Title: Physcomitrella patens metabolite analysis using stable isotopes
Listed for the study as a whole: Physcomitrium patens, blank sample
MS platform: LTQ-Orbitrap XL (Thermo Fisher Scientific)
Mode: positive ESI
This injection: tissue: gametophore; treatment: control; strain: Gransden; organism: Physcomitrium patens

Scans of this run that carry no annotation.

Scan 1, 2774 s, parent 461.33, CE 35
-----
177.10 | 0.04,
191.08 | 0.18,
193.04 | 1.00,
194.98 | 0.03,
207.06 | 0.83,
209.07 | 0.18,
211.06 | 0.04,
224.97 | 0.11,
369.38 | 0.04,
443.24 | 0.06
-----

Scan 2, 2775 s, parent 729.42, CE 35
-----
359.28 | 0.16,
449.09 | 0.19,
452.17 | 0.15,
475.34 | 0.29,
549.35 | 0.46,
567.45 | 0.41,
623.50 | 0.22,
647.16 | 0.22,
665.43 | 0.17,
675.50 | 0.15,
697.69 | 0.12,
710.76 | 1.00,
711.54 | 0.51,
712.64 | 0.12
-----

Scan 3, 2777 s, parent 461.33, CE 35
-----
177.01 | 0.03,
191.08 | 0.15,
193.06 | 1.00,
207.09 | 0.83,
209.09 | 0.17,
210.96 | 0.04,
224.87 | 0.10,
234.11 | 0.02,
351.41 | 0.03,
369.34 | 0.07,
443.26 | 0.10
-----

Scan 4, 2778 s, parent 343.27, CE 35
-----
109.29 | 0.06,
111.14 | 0.03,
123.15 | 0.11,
137.18 | 0.10,
151.26 | 0.04,
175.08 | 0.06,
247.27 | 0.03,
249.24 | 0.05,
272.92 | 0.02,
283.28 | 0.03,
301.15 | 0.15,
307.28 | 0.09,
324.54 | 0.20,
325.31 | 1.00
-----

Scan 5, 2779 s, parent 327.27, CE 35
-----
111.03 | 0.03,
123.11 | 0.02,
129.11 | 0.05,
143.18 | 0.04,
155.04 | 0.03,
157.06 | 0.03,
213.18 | 0.05,
227.12 | 0.05,
249.23 | 0.08,
281.09 | 0.04,
291.38 | 0.05,
296.17 | 0.03,
309.17 | 1.00,
310.20 | 0.16
-----

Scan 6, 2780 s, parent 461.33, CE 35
-----
177.13 | 0.03,
191.00 | 0.16,
193.03 | 1.00,
207.14 | 0.79,
209.03 | 0.21,
210.90 | 0.05,
225.03 | 0.11,
227.05 | 0.02,
233.95 | 0.03,
351.32 | 0.03,
363.29 | 0.02,
369.38 | 0.06,
443.34 | 0.11
-----

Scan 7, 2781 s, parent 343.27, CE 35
-----
109.17 | 0.07,
111.22 | 0.05,
123.11 | 0.07,
137.18 | 0.03,
175.23 | 0.05,
249.18 | 0.10,
287.28 | 0.02,
297.49 | 0.02,
301.27 | 0.13,
307.28 | 0.06,
324.09 | 0.05,
325.20 | 1.00
-----

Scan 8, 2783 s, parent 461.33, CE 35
-----
177.08 | 0.03,
191.08 | 0.14,
193.05 | 1.00,
207.07 | 0.73,
208.96 | 0.18,
211.08 | 0.05,
224.93 | 0.10,
351.33 | 0.02,
369.32 | 0.06,
443.33 | 0.11
-----

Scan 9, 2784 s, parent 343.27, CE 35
-----
109.24 | 0.04,
111.23 | 0.03,
123.17 | 0.06,
137.28 | 0.02,
175.20 | 0.07,
207.23 | 0.02,
247.38 | 0.02,
249.25 | 0.07,
301.15 | 0.17,
307.37 | 0.05,
324.30 | 0.11,
325.32 | 1.00
-----

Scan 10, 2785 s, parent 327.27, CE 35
-----
109.23 | 0.02,
111.13 | 0.03,
129.19 | 0.04,
143.08 | 0.04,
155.18 | 0.02,
169.13 | 0.02,
199.16 | 0.02,
213.12 | 0.07,
227.14 | 0.05,
249.15 | 0.08,
281.17 | 0.04,
291.46 | 0.03,
309.13 | 1.00,
327.07 | 0.03
-----

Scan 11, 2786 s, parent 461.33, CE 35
-----
177.08 | 0.02,
190.99 | 0.18,
193.03 | 1.00,
195.04 | 0.02,
207.09 | 0.79,
209.10 | 0.19,
210.98 | 0.05,
225.00 | 0.09,
351.31 | 0.03,
369.27 | 0.04,
443.39 | 0.09
-----

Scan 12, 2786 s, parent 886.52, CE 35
-----
601.37 | 0.97,
602.41 | 0.20,
634.57 | 0.25,
638.35 | 0.16,
639.27 | 0.15,
649.16 | 0.15,
690.06 | 0.45,
724.39 | 0.15,
726.58 | 0.20,
768.29 | 1.00,
785.23 | 0.21,
808.52 | 0.28,
867.51 | 0.39,
868.77 | 0.64
-----

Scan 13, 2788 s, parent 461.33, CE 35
-----
177.01 | 0.03,
191.06 | 0.14,
193.12 | 1.00,
207.08 | 0.77,
209.06 | 0.20,
211.01 | 0.04,
224.95 | 0.13,
369.29 | 0.02,
443.46 | 0.05
-----

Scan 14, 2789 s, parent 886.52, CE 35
-----
305.10 | 0.38,
341.85 | 0.29,
549.28 | 0.20,
591.78 | 0.44,
601.29 | 0.53,
602.85 | 0.36,
650.27 | 0.26,
689.83 | 0.25,
703.50 | 0.29,
767.27 | 0.24,
768.16 | 0.87,
808.33 | 0.73,
867.79 | 1.00,
868.82 | 0.30
-----

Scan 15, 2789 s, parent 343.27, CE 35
-----
109.17 | 0.06,
111.10 | 0.04,
123.12 | 0.05,
137.06 | 0.05,
151.18 | 0.02,
175.13 | 0.08,
249.33 | 0.03,
301.13 | 0.10,
307.23 | 0.05,
324.05 | 0.05,
325.27 | 1.00,
327.15 | 0.02
-----

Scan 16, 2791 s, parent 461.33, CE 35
-----
191.03 | 0.15,
193.05 | 1.00,
207.06 | 0.78,
209.00 | 0.16,
211.02 | 0.04,
224.92 | 0.10,
233.91 | 0.03,
443.34 | 0.05
-----

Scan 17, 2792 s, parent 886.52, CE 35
-----
485.78 | 0.17,
588.39 | 0.21,
601.37 | 0.19,
645.58 | 0.18,
661.67 | 0.28,
711.00 | 0.13,
718.79 | 0.18,
764.98 | 0.31,
767.21 | 0.22,
768.30 | 1.00,
808.31 | 0.81,
840.59 | 0.14,
867.30 | 0.30,
867.91 | 0.52
-----

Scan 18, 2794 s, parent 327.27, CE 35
-----
97.22 | 0.02,
111.13 | 0.02,
129.10 | 0.04,
141.19 | 0.02,
143.14 | 0.03,
155.13 | 0.03,
157.16 | 0.02,
213.04 | 0.08,
227.20 | 0.05,
249.13 | 0.09,
281.22 | 0.03,
291.29 | 0.04,
308.54 | 0.08,
309.19 | 1.00
-----

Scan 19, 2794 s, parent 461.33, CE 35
-----
177.10 | 0.04,
191.12 | 0.18,
193.05 | 1.00,
207.05 | 0.75,
209.10 | 0.15,
211.00 | 0.03,
224.95 | 0.09,
443.40 | 0.04
-----

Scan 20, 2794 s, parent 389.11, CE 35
-----
133.12 | 0.05,
135.10 | 0.11,
136.10 | 0.06,
137.16 | 0.09,
149.12 | 0.18,
166.70 | 0.09,
223.21 | 0.10,
281.15 | 0.13,
296.40 | 0.19,
297.11 | 1.00,
339.19 | 0.03,
357.11 | 0.05,
370.42 | 0.15,
371.15 | 0.17
-----

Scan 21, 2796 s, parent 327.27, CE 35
-----
129.09 | 0.04,
141.16 | 0.02,
143.09 | 0.04,
155.19 | 0.03,
199.16 | 0.03,
213.13 | 0.05,
227.28 | 0.05,
249.15 | 0.09,
281.22 | 0.03,
291.23 | 0.04,
309.16 | 1.00,
326.93 | 0.02
-----

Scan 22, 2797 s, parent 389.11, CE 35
-----
119.02 | 0.03,
133.15 | 0.02,
135.06 | 0.05,
136.16 | 0.04,
137.17 | 0.07,
149.09 | 0.11,
166.91 | 0.04,
223.12 | 0.07,
281.14 | 0.08,
296.97 | 1.00,
338.92 | 0.03,
343.22 | 0.03,
357.28 | 0.02,
370.84 | 0.18
-----

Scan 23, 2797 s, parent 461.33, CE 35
-----
177.11 | 0.03,
191.05 | 0.19,
193.15 | 1.00,
195.02 | 0.02,
207.06 | 0.71,
209.08 | 0.17,
210.96 | 0.04,
224.90 | 0.12,
443.13 | 0.05
-----

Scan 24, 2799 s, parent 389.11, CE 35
-----
119.08 | 0.03,
133.18 | 0.04,
135.09 | 0.04,
136.04 | 0.04,
137.13 | 0.08,
149.13 | 0.13,
166.68 | 0.06,
223.01 | 0.08,
281.22 | 0.07,
296.90 | 1.00,
357.16 | 0.02,
371.07 | 0.23
-----

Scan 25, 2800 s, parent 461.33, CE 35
-----
177.12 | 0.03,
191.07 | 0.17,
193.13 | 1.00,
207.07 | 0.78,
209.15 | 0.15,
210.94 | 0.04,
224.98 | 0.10,
443.05 | 0.03
-----

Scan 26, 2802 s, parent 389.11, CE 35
-----
119.01 | 0.02,
133.19 | 0.03,
135.10 | 0.06,
136.07 | 0.06,
137.06 | 0.09,
149.14 | 0.12,
151.05 | 0.02,
166.85 | 0.06,
223.10 | 0.08,
281.09 | 0.08,
296.95 | 1.00,
356.92 | 0.03,
370.40 | 0.06,
371.12 | 0.17
-----

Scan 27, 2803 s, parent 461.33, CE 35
-----
177.00 | 0.04,
191.08 | 0.12,
193.02 | 1.00,
207.06 | 0.72,
209.02 | 0.19,
211.07 | 0.02,
225.00 | 0.10,
443.23 | 0.03
-----

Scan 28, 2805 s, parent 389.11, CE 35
-----
133.12 | 0.05,
135.06 | 0.04,
136.15 | 0.03,
137.04 | 0.10,
149.10 | 0.13,
166.79 | 0.04,
223.06 | 0.07,
281.12 | 0.08,
296.90 | 1.00,
339.24 | 0.02,
358.11 | 0.02,
370.54 | 0.10,
371.30 | 0.15
-----

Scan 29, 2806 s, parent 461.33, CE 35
-----
177.07 | 0.05,
191.04 | 0.18,
193.11 | 1.00,
207.13 | 0.86,
208.98 | 0.21,
211.08 | 0.04,
224.99 | 0.11,
226.86 | 0.02,
248.07 | 0.03,
443.27 | 0.02
-----

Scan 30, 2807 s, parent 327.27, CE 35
-----
97.21 | 0.02,
111.23 | 0.03,
129.16 | 0.04,
143.11 | 0.05,
155.16 | 0.03,
157.09 | 0.02,
169.23 | 0.02,
213.06 | 0.08,
227.11 | 0.06,
249.29 | 0.06,
281.24 | 0.04,
291.11 | 0.05,
309.16 | 1.00,
327.10 | 0.03
-----

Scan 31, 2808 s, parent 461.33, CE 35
-----
177.14 | 0.03,
191.03 | 0.16,
193.08 | 1.00,
207.07 | 0.87,
209.02 | 0.16,
211.08 | 0.03,
225.04 | 0.12,
233.96 | 0.02,
247.96 | 0.02,
443.19 | 0.03
-----

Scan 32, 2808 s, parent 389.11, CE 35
-----
119.15 | 0.05,
133.18 | 0.06,
135.15 | 0.15,
136.09 | 0.10,
137.21 | 0.14,
149.06 | 0.10,
151.10 | 0.05,
166.93 | 0.05,
223.16 | 0.11,
280.94 | 0.12,
296.90 | 1.00,
358.24 | 0.05,
370.50 | 0.10,
371.12 | 0.16
-----

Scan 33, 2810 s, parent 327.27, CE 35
-----
111.20 | 0.02,
129.07 | 0.04,
143.20 | 0.04,
155.13 | 0.02,
157.11 | 0.02,
169.16 | 0.03,
183.11 | 0.03,
199.16 | 0.03,
213.06 | 0.07,
227.20 | 0.06,
249.30 | 0.08,
281.23 | 0.04,
291.43 | 0.04,
309.17 | 1.00
-----

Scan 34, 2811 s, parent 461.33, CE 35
-----
191.14 | 0.21,
193.05 | 1.00,
195.12 | 0.03,
207.07 | 0.78,
209.08 | 0.18,
211.04 | 0.03,
225.02 | 0.11,
233.99 | 0.02,
443.25 | 0.04
-----

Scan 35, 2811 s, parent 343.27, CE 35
-----
109.23 | 0.15,
111.23 | 0.08,
123.10 | 0.08,
137.18 | 0.06,
175.22 | 0.11,
249.23 | 0.08,
284.94 | 0.04,
298.11 | 0.03,
300.69 | 0.07,
301.31 | 0.17,
307.25 | 0.04,
311.55 | 0.04,
324.61 | 0.20,
325.27 | 1.00
-----

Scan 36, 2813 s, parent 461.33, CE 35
-----
177.09 | 0.03,
191.03 | 0.18,
193.11 | 1.00,
207.08 | 0.73,
209.11 | 0.22,
210.99 | 0.05,
224.96 | 0.12,
443.33 | 0.03
-----

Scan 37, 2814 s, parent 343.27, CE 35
-----
109.19 | 0.06,
111.23 | 0.06,
123.14 | 0.12,
137.21 | 0.05,
151.19 | 0.02,
161.22 | 0.03,
163.20 | 0.06,
175.24 | 0.07,
247.15 | 0.03,
249.24 | 0.11,
301.12 | 0.19,
302.07 | 0.02,
307.27 | 0.04,
325.21 | 1.00
-----

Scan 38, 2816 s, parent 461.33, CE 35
-----
177.06 | 0.03,
191.06 | 0.15,
193.07 | 1.00,
195.10 | 0.02,
207.14 | 0.75,
209.10 | 0.22,
210.99 | 0.05,
224.91 | 0.11,
443.33 | 0.05
-----

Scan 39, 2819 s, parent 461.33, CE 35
-----
177.18 | 0.02,
191.09 | 0.16,
193.04 | 1.00,
195.06 | 0.02,
207.04 | 0.79,
209.13 | 0.17,
211.13 | 0.03,
224.89 | 0.09,
420.28 | 0.02,
443.28 | 0.05
-----

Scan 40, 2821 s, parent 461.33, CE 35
-----
177.13 | 0.04,
191.06 | 0.18,
193.06 | 1.00,
195.25 | 0.02,
207.07 | 0.76,
209.12 | 0.21,
211.05 | 0.04,
225.00 | 0.11,
234.01 | 0.03,
247.92 | 0.02,
443.35 | 0.03
-----

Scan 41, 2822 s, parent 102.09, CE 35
-----
60.17 | 1.00,
74.16 | 0.13,
81.65 | 0.24,
90.36 | 0.09
-----

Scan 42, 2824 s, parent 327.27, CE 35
-----
111.24 | 0.03,
129.17 | 0.05,
143.09 | 0.04,
155.19 | 0.03,
169.10 | 0.02,
213.13 | 0.06,
227.12 | 0.06,
249.10 | 0.09,
281.30 | 0.03,
291.22 | 0.05,
309.25 | 1.00,
327.07 | 0.02
-----

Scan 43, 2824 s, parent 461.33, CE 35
-----
177.09 | 0.03,
191.10 | 0.16,
193.02 | 1.00,
194.96 | 0.02,
207.12 | 0.95,
209.14 | 0.24,
210.88 | 0.03,
224.99 | 0.12,
247.90 | 0.02,
443.37 | 0.06
-----

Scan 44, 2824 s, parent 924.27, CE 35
-----
281.00 | 0.10,
325.03 | 0.11,
340.99 | 0.51,
355.09 | 0.47,
429.22 | 1.00,
476.80 | 0.11,
593.05 | 0.19,
640.54 | 0.14,
681.32 | 0.10,
839.22 | 0.35,
870.71 | 0.15,
887.85 | 0.21,
888.73 | 0.12,
905.68 | 0.15
-----

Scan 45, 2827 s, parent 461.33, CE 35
-----
177.02 | 0.05,
191.01 | 0.15,
193.07 | 1.00,
207.09 | 0.79,
209.03 | 0.18,
210.96 | 0.04,
224.91 | 0.11,
233.74 | 0.02,
247.92 | 0.03
-----

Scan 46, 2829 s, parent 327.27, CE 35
-----
111.15 | 0.02,
129.14 | 0.05,
143.13 | 0.04,
199.03 | 0.03,
213.19 | 0.07,
227.05 | 0.04,
249.24 | 0.08,
281.27 | 0.03,
291.28 | 0.03,
309.20 | 1.00,
327.26 | 0.02
-----

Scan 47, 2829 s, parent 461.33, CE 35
-----
177.17 | 0.04,
191.03 | 0.14,
193.04 | 1.00,
207.09 | 0.73,
209.13 | 0.18,
211.05 | 0.04,
225.00 | 0.08
-----

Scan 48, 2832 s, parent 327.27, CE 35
-----
111.17 | 0.03,
129.14 | 0.04,
141.12 | 0.02,
143.18 | 0.05,
155.11 | 0.03,
183.21 | 0.02,
213.15 | 0.07,
227.13 | 0.04,
249.27 | 0.07,
281.11 | 0.02,
291.32 | 0.05,
309.19 | 1.00
-----

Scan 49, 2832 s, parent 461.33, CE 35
-----
177.12 | 0.03,
191.10 | 0.20,
193.06 | 1.00,
207.03 | 0.93,
209.10 | 0.21,
211.07 | 0.05,
224.89 | 0.10
-----

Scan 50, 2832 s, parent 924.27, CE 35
-----
325.19 | 0.24,
341.05 | 0.36,
355.04 | 0.49,
370.96 | 0.18,
428.26 | 0.14,
429.17 | 1.00,
688.95 | 0.16,
809.43 | 0.17,
838.27 | 0.12,
839.78 | 0.16,
887.31 | 0.18,
888.90 | 0.12,
895.49 | 0.15,
905.79 | 0.47
-----

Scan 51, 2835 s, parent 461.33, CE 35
-----
176.84 | 0.03,
191.03 | 0.17,
193.03 | 1.00,
207.12 | 0.80,
208.98 | 0.14,
211.03 | 0.06,
224.91 | 0.10,
233.96 | 0.03
-----

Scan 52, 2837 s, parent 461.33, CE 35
-----
177.06 | 0.05,
191.01 | 0.19,
193.02 | 1.00,
195.14 | 0.04,
207.06 | 0.89,
209.04 | 0.17,
211.00 | 0.06,
225.02 | 0.14,
234.05 | 0.03,
443.49 | 0.03
-----

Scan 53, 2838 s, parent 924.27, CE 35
-----
281.11 | 0.23,
341.03 | 0.49,
355.08 | 0.29,
411.39 | 0.14,
429.07 | 1.00,
444.88 | 0.14,
492.49 | 0.14,
497.93 | 0.17,
518.50 | 0.23,
674.30 | 0.15,
792.34 | 0.14,
875.51 | 0.19,
879.53 | 0.49,
905.18 | 0.56
-----

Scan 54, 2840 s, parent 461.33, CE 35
-----
177.17 | 0.02,
191.01 | 0.18,
193.05 | 1.00,
207.06 | 0.79,
209.04 | 0.18,
210.99 | 0.04,
225.01 | 0.09,
248.15 | 0.02
-----

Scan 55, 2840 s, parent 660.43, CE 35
-----
229.31 | 0.07,
309.26 | 0.03,
445.38 | 0.10,
463.29 | 1.00,
481.54 | 0.02,
530.98 | 0.04,
582.52 | 0.02,
589.29 | 0.03,
607.35 | 0.52,
611.07 | 0.04,
623.61 | 0.06,
624.96 | 0.10,
641.82 | 0.05,
642.43 | 0.11
-----

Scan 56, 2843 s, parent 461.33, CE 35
-----
177.04 | 0.03,
191.07 | 0.15,
193.08 | 1.00,
207.08 | 0.72,
209.05 | 0.19,
211.02 | 0.04,
225.04 | 0.10,
233.98 | 0.03,
443.21 | 0.03
-----

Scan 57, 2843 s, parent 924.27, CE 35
-----
281.23 | 0.29,
325.11 | 0.30,
340.99 | 0.40,
428.75 | 0.70,
503.31 | 0.18,
533.46 | 0.25,
631.01 | 0.36,
669.18 | 0.26,
735.38 | 0.17,
770.13 | 0.19,
839.70 | 0.26,
859.25 | 0.29,
888.34 | 1.00,
905.85 | 0.29
-----

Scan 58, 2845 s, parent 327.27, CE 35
-----
111.17 | 0.03,
129.20 | 0.05,
143.15 | 0.04,
155.24 | 0.04,
157.14 | 0.03,
169.20 | 0.02,
199.03 | 0.03,
213.20 | 0.07,
227.15 | 0.08,
249.39 | 0.08,
281.24 | 0.04,
291.26 | 0.04,
308.68 | 0.11,
309.30 | 1.00
-----

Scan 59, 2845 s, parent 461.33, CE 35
-----
176.92 | 0.02,
191.03 | 0.18,
193.04 | 1.00,
195.13 | 0.02,
207.17 | 0.77,
209.04 | 0.14,
211.07 | 0.04,
224.90 | 0.13,
233.98 | 0.04,
443.32 | 0.05
-----

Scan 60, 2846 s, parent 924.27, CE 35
-----
341.16 | 0.16,
355.02 | 0.28,
370.83 | 0.19,
428.99 | 1.00,
445.00 | 0.18,
576.69 | 0.13,
644.57 | 0.16,
716.87 | 0.15,
774.54 | 0.17,
888.02 | 0.35,
888.63 | 0.15,
891.38 | 0.18,
905.59 | 0.60,
906.46 | 0.14
-----
